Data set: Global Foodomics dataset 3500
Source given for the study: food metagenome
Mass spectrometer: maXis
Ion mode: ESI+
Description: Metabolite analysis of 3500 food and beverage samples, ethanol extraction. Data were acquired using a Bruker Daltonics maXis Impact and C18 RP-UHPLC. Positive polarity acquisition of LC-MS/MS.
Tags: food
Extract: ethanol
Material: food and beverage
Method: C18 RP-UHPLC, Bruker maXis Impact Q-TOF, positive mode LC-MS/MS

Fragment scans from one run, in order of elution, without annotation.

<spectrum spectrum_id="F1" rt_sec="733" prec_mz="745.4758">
<x>148.9974 170.9794 301.2117 302.2140 325.2122 326.2151 443.2539 465.2366 466.2361 467.2538 468.2581 489.2348 490.2384 599.5046 621.4859 622.4850 743.4600 745.4763</x>
<relInt>3 6 9 1 7 1 3 6 1 10 3 11 3 1 3 1 11 100</relInt>
</spectrum>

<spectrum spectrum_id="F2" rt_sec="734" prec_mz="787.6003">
<x>187.0366 188.0406 205.0468 623.5563 624.5533 719.4603 720.4669 721.4720 739.4289 784.1733 785.1710 785.5564 787.5973</x>
<relInt>100 14 6 10 4 57 18 6 4 5 8 5 62</relInt>
</spectrum>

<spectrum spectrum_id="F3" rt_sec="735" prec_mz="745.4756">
<x>148.9968 170.9790 301.2113 302.2132 325.2111 326.2166 443.2539 465.2347 466.2388 467.2548 468.2555 489.2351 490.2402 599.5032 621.4871 622.4883 743.4594 745.4754</x>
<relInt>4 7 8 1 5 1 4 5 1 10 3 11 3 1 3 1 9 100</relInt>
</spectrum>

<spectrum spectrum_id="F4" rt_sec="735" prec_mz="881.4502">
<x>465.2368 489.2342 743.4624 744.4614 745.4756 746.4802 747.4806 813.4651</x>
<relInt>2 4 11 4 100 43 10 3</relInt>
</spectrum>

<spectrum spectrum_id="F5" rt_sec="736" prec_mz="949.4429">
<x>719.4557 743.4592 744.4608 745.4761 746.4806 747.4728 813.4584 814.4713 881.4490</x>
<relInt>3 8 6 100 42 9 8 6 10</relInt>
</spectrum>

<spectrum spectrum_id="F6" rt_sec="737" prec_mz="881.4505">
<x>170.9776 467.2534 489.2344 743.4605 744.4598 745.4764 746.4824 747.4833 748.4850 813.4617</x>
<relInt>2 2 3 10 2 100 38 12 2 6</relInt>
</spectrum>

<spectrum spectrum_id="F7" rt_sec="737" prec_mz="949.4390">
<x>743.4627 745.4752 746.4830 747.4822 813.4634 814.4626 881.4457 882.4709 946.1425</x>
<relInt>13 100 46 9 8 4 6 3 4</relInt>
</spectrum>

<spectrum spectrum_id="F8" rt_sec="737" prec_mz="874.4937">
<x>170.9789 301.2103 325.2109 465.2404 489.2278 490.2347 533.2578 592.2736 593.2762 594.2778 743.4609 744.4617 745.4762 746.4777 747.4819 871.5764 872.5930</x>
<relInt>2 3 2 3 3 2 6 6 28 13 8 3 100 45 11 9 8</relInt>
</spectrum>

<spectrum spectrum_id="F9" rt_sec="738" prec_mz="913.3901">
<x>465.2362 489.2409 719.4662 743.4591 744.4633 745.4769 746.4825 747.4861 845.4072</x>
<relInt>4 4 4 11 4 100 36 11 4</relInt>
</spectrum>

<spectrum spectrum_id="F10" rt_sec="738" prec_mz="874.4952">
<x>301.2101 467.2486 489.2383 533.2570 592.2692 593.2773 594.2787 743.4537 744.4614 745.3878 745.4755 746.4807 747.4893 871.5787 872.5779</x>
<relInt>3 3 4 3 8 29 14 4 3 2 100 39 11 11 10</relInt>
</spectrum>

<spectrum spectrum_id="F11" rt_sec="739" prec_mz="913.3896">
<x>301.2073 489.2356 743.4653 745.4754 746.4815 747.4827 845.4120</x>
<relInt>4 7 7 100 53 20 3</relInt>
</spectrum>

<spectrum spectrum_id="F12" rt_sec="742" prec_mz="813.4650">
<x>301.2127 467.2534 489.2348 743.4611 744.4688 745.4761 746.4784 747.4836</x>
<relInt>3 4 4 3 2 100 48 12</relInt>
</spectrum>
